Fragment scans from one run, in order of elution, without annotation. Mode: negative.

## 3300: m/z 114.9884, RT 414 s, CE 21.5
68.9942 / 353; 97.9298 / 74; 99.9243 / 999; 110.9170 / 26; 114.9887 / 32

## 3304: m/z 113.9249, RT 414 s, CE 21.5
68.9942 / 872; 69.9976 / 742; 97.9298 / 129; 100.9314 / 23; 113.9249 / 999

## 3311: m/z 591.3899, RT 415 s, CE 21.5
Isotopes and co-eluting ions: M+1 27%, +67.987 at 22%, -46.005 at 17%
155.1067 / 515; 157.0098 / 435; 291.1964 / 999; 309.2081 / 698; 335.3541 / 452

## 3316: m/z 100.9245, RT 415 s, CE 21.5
79.0562 / 11; 83.9295 / 14; 100.9245 / 999

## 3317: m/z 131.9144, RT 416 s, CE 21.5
99.9243 / 201; 100.9322 / 49; 115.9193 / 999

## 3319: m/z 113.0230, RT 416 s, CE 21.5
68.9942 / 999; 69.0378 / 40

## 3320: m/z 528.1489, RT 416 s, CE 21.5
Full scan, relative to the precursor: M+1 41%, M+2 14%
99.9244 / 999; 158.9749 / 265; 199.8512 / 931; 200.8580 / 983; 258.9015 / 203; 264.1967 / 608; 369.1744 / 906; 439.4906 / 147; 473.8901 / 198

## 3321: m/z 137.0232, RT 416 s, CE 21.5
75.0438 / 165; 93.0330 / 692; 93.0443 / 492; 137.0234 / 999

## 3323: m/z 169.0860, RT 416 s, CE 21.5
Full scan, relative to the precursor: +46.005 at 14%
68.9312 / 116; 68.9339 / 162; 68.9365 / 181; 68.9391 / 233; 68.9417 / 139; 68.9443 / 170; 68.9496 / 103; 104.0266 / 94; 125.0960 / 999; 169.0860 / 539

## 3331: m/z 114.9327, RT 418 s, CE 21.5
68.9942 / 313; 70.8774 / 82; 97.9297 / 80; 99.9243 / 628; 105.9746 / 24; 114.9328 / 999

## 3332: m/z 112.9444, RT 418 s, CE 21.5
68.9942 / 999

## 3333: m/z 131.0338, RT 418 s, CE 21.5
85.0644 / 121; 87.0435 / 333; 99.9243 / 877; 113.9249 / 999; 131.0336 / 200

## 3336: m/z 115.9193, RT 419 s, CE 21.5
69.6739 / 47; 99.9243 / 97; 115.9193 / 999

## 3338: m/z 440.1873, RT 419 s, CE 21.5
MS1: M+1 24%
99.9244 / 667; 100.9322 / 124; 115.9195 / 452; 144.9223 / 421; 395.1889 / 999; 437.6774 / 130

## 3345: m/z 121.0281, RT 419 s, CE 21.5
69.9604 / 54; 69.9644 / 336; 85.9370 / 41; 121.0282 / 999

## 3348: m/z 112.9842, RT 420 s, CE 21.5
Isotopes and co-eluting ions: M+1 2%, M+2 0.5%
68.9942 / 999; 112.9842 / 96

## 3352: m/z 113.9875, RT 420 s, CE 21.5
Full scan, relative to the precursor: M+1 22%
68.9942 / 999; 69.9976 / 929; 97.9298 / 179; 113.9875 / 241

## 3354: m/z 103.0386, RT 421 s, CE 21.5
57.0330 / 473; 59.0486 / 125; 99.9240 / 139; 100.9244 / 999; 103.0385 / 283

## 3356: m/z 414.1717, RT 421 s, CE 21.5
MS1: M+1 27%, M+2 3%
51.9018 / 23; 99.9243 / 582; 100.9320 / 157; 115.9193 / 397; 116.9272 / 51; 119.0826 / 30; 144.9224 / 378; 192.9604 / 35; 205.7723 / 27; 369.1738 / 999

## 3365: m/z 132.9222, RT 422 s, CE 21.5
100.9322 / 62; 115.9193 / 999; 116.9196 / 44; 132.9221 / 208

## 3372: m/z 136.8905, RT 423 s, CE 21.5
93.0331 / 135; 93.0443 / 89; 136.8905 / 999

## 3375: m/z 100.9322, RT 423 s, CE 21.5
66.8933 / 6; 79.0141 / 7; 79.1047 / 6; 100.9321 / 999

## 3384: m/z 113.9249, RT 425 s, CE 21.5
68.9942 / 468; 69.9976 / 416; 71.0024 / 18; 97.9300 / 114; 113.9248 / 999

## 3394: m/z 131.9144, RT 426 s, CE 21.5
99.9242 / 215; 100.9320 / 54; 115.9193 / 999

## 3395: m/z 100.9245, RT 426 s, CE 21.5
75.0285 / 8; 100.9245 / 999

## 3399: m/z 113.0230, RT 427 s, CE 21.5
68.9942 / 999

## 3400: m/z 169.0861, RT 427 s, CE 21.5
60.0127 / 81; 90.0290 / 87; 98.8695 / 87; 125.0958 / 999; 134.8931 / 101; 169.0858 / 431

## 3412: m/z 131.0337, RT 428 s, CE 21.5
87.0436 / 276; 98.9377 / 114; 99.9243 / 955; 113.9248 / 999; 120.0248 / 78; 131.0341 / 89

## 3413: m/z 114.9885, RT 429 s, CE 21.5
68.9942 / 176; 97.9299 / 99; 99.9243 / 999

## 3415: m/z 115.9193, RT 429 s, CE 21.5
99.9243 / 109; 115.9193 / 999

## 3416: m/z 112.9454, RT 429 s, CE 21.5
68.9942 / 999

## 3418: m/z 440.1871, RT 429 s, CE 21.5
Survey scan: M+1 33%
99.9242 / 546; 100.9324 / 89; 115.9195 / 369; 144.9221 / 394; 193.8095 / 51; 259.1679 / 52; 360.3376 / 52; 395.1894 / 999

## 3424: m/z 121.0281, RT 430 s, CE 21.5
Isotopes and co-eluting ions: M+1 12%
50.7021 / 32; 63.1562 / 38; 70.7643 / 174; 94.0286 / 40; 121.0281 / 999

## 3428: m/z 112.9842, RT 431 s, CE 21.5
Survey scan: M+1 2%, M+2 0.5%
68.9942 / 999; 112.9842 / 103

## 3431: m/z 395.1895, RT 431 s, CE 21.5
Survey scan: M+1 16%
77.9101 / 15; 116.9272 / 61; 214.0133 / 14; 279.2767 / 16; 395.1893 / 999

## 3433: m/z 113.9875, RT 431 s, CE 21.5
68.9943 / 999; 69.9976 / 838; 97.9297 / 203; 113.9876 / 171

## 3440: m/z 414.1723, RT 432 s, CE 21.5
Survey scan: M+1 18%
70.9310 / 503; 70.9354 / 212; 76.0136 / 108; 99.9243 / 573; 115.9193 / 317; 143.9269 / 139; 144.9222 / 546; 234.0912 / 142; 369.1729 / 999

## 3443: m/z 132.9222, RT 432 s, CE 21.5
100.9322 / 67; 115.9193 / 999; 116.9195 / 43; 132.9222 / 202

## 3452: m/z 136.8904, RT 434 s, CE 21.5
93.0331 / 111; 93.0442 / 83; 123.8700 / 40; 132.0435 / 42; 136.8905 / 999

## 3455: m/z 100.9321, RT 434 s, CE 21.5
55.0273 / 7; 83.9300 / 7; 100.9321 / 999

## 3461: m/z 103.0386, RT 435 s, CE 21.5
57.0331 / 611; 59.0486 / 128; 99.9244 / 167; 100.9246 / 999; 103.0388 / 326

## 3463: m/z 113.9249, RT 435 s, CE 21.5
68.9942 / 432; 69.9976 / 424; 78.9913 / 20; 97.9300 / 99; 113.9248 / 999

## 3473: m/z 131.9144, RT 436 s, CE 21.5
99.9243 / 215; 100.9320 / 75; 115.9193 / 999

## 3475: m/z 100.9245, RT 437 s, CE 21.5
99.9243 / 416; 100.8954 / 7; 100.9022 / 9; 100.9245 / 694; 100.9321 / 999

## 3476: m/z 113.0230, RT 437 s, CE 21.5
68.9942 / 999

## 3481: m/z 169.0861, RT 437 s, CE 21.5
53.0239 / 84; 125.0959 / 999; 132.0652 / 90; 169.0860 / 325

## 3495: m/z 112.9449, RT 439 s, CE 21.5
68.9942 / 999

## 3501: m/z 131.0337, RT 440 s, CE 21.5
85.0643 / 94; 87.0434 / 362; 99.9244 / 999; 113.9247 / 952; 131.0331 / 177

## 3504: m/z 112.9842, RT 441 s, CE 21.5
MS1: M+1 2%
68.9942 / 999; 112.9842 / 102

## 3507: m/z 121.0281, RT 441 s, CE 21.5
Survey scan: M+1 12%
65.9277 / 38; 69.0461 / 967; 76.9725 / 41; 121.0281 / 999

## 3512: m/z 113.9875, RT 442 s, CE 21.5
51.9008 / 34; 68.9942 / 999; 69.9976 / 738; 79.8926 / 37; 97.9297 / 231; 102.0129 / 36; 113.9875 / 218

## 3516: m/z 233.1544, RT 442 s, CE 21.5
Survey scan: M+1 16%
62.8860 / 15; 79.0729 / 15; 100.0340 / 15; 158.0390 / 17; 233.1544 / 999

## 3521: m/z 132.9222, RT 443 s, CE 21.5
100.9321 / 71; 115.9193 / 999; 116.9195 / 45; 132.9222 / 203

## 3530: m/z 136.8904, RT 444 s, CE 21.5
93.0330 / 109; 93.0441 / 101; 136.8905 / 999

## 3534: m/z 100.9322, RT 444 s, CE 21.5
74.8770 / 6; 83.9291 / 6; 88.9002 / 6; 100.9321 / 999

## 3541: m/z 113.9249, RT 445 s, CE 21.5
68.9942 / 380; 69.9976 / 410; 70.9719 / 22; 97.9298 / 71; 107.9309 / 18; 113.9248 / 999

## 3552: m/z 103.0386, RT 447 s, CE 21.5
57.0331 / 639; 59.0487 / 149; 61.9956 / 94; 100.9244 / 999; 103.0384 / 161

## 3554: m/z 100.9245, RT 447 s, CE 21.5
96.1044 / 10; 100.9245 / 999

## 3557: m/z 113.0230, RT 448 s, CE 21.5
68.9942 / 999

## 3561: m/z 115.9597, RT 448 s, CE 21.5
99.9243 / 999; 115.9609 / 59

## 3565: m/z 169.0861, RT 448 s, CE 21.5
51.0417 / 75; 65.9350 / 65; 68.9623 / 997; 68.9666 / 999; 123.9091 / 74; 125.0958 / 766; 169.0859 / 340

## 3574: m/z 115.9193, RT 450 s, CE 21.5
99.9243 / 111; 115.9193 / 999

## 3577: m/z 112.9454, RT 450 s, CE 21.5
68.9942 / 999; 69.5283 / 24

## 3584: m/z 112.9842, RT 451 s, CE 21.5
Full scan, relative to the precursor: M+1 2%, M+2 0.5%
68.9942 / 999; 112.9842 / 100

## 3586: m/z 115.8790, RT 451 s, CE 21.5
99.9243 / 999

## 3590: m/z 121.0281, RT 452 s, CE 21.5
69.5301 / 303; 69.5345 / 271; 97.2682 / 49; 121.0281 / 999

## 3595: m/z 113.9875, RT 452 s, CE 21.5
68.9942 / 999; 69.9976 / 820; 97.9298 / 269; 113.9880 / 212

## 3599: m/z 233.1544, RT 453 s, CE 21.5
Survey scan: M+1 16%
52.0272 / 17; 52.2361 / 14; 70.2246 / 89; 70.2289 / 50; 72.6853 / 15; 79.3177 / 18; 111.1121 / 17; 124.6198 / 14; 233.1544 / 999

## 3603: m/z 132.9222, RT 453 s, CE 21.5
100.9321 / 67; 115.9193 / 999; 116.9195 / 43; 132.9221 / 231

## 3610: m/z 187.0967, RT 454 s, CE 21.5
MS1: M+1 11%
97.9301 / 64; 98.9378 / 81; 99.9242 / 128; 113.9247 / 261; 125.0957 / 562; 142.8969 / 133; 143.8976 / 136; 158.8918 / 121; 159.8926 / 201; 187.0968 / 999

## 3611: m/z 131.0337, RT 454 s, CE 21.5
87.0436 / 387; 87.9542 / 81; 99.9243 / 984; 113.9247 / 999; 131.0337 / 140

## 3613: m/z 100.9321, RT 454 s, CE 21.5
58.9090 / 7; 72.0915 / 7; 83.9294 / 9; 100.9321 / 999

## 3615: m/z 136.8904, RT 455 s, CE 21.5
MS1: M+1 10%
88.9066 / 55; 93.0331 / 190; 93.0444 / 115; 136.8905 / 999

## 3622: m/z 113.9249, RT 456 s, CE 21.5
68.9942 / 395; 69.9976 / 392; 70.9622 / 83; 70.9663 / 35; 90.0689 / 17; 97.9298 / 108; 113.9248 / 999

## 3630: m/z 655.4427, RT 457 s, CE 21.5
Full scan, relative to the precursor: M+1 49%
173.0807 / 52; 181.2196 / 42; 187.0964 / 40; 207.0425 / 44; 417.2105 / 92; 433.7493 / 44; 454.0972 / 40; 485.3488 / 78; 499.3645 / 109; 655.4477 / 999

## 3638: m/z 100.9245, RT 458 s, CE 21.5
56.9226 / 10; 59.9799 / 9; 97.0109 / 9; 100.9245 / 999

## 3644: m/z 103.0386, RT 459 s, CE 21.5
53.0648 / 128; 57.0330 / 727; 99.9245 / 168; 100.9245 / 999; 100.9953 / 134; 103.0386 / 258

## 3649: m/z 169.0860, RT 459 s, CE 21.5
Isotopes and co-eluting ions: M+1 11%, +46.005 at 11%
71.0485 / 135; 73.0381 / 109; 125.0593 / 171; 125.0957 / 999; 133.8419 / 113; 169.0859 / 657

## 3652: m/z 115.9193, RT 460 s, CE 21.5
99.9243 / 108; 115.9193 / 999

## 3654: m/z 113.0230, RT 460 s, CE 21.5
68.9942 / 999

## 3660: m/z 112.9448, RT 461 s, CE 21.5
68.9942 / 999

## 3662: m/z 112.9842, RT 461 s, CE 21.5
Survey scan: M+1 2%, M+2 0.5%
68.9942 / 999; 112.9842 / 105

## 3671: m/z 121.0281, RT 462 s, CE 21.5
75.0180 / 38; 98.1222 / 37; 99.1353 / 42; 102.0998 / 34; 121.0282 / 999

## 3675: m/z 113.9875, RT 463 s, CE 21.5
68.9942 / 999; 69.9976 / 750; 87.8979 / 30; 97.9297 / 168; 113.9877 / 115

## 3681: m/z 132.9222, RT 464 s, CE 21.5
100.9322 / 57; 115.9193 / 999; 116.9195 / 45; 132.9222 / 179

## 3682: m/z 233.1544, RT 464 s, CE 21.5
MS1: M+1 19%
95.9051 / 24; 148.0206 / 20; 162.9357 / 24; 233.1543 / 999

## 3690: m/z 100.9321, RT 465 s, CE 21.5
66.0508 / 6; 100.9321 / 999

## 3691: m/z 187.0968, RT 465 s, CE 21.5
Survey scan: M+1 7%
98.9378 / 62; 99.9242 / 121; 113.9248 / 145; 115.9188 / 66; 125.0958 / 478; 142.8967 / 105; 143.8978 / 99; 158.8923 / 110; 159.8930 / 169; 187.0969 / 999

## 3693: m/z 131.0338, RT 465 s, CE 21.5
85.0640 / 77; 87.0436 / 337; 98.9370 / 97; 99.9243 / 967; 113.9246 / 999; 131.0332 / 175

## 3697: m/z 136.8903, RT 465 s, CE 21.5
51.0439 / 36; 76.8742 / 42; 80.8836 / 39; 93.0330 / 162; 93.0440 / 51; 136.8905 / 999

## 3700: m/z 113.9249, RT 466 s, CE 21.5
68.9942 / 419; 69.9976 / 423; 97.9300 / 102; 113.9248 / 999

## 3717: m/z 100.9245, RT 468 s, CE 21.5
83.9294 / 25; 86.9715 / 11; 100.9245 / 999

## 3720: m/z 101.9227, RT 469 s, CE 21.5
99.9243 / 999; 101.9228 / 332

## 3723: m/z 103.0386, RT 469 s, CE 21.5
57.0331 / 901; 100.9245 / 999; 103.0386 / 420

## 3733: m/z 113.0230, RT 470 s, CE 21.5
68.9942 / 999

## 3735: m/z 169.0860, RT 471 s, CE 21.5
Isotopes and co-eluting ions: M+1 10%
69.0928 / 86; 71.0483 / 80; 125.0958 / 999; 169.0858 / 382

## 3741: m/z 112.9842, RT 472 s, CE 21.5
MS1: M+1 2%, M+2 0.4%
68.9942 / 999; 112.9842 / 105

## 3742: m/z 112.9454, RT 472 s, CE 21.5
68.9942 / 999

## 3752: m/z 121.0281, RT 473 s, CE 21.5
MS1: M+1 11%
52.9197 / 37; 63.0049 / 40; 91.9548 / 49; 121.0282 / 999

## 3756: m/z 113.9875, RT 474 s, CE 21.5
68.9942 / 999; 69.9976 / 772; 97.9299 / 215; 113.9876 / 214

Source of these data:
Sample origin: Solanum lycopersicum
Acquired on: Thermo Q Exactive Plus Orbitrap
Sample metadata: strain: Moneymaker; material: roots; treatment: hypoxia (48 h waterlogging); method: C30 reversed phase, negative mode; extract: isopropanol/chloroform/methanol lipid extraction; chromatography: Reversed phase; Thermo Accucore C30 (150 x 2.1mm,2.6um)
Dataset: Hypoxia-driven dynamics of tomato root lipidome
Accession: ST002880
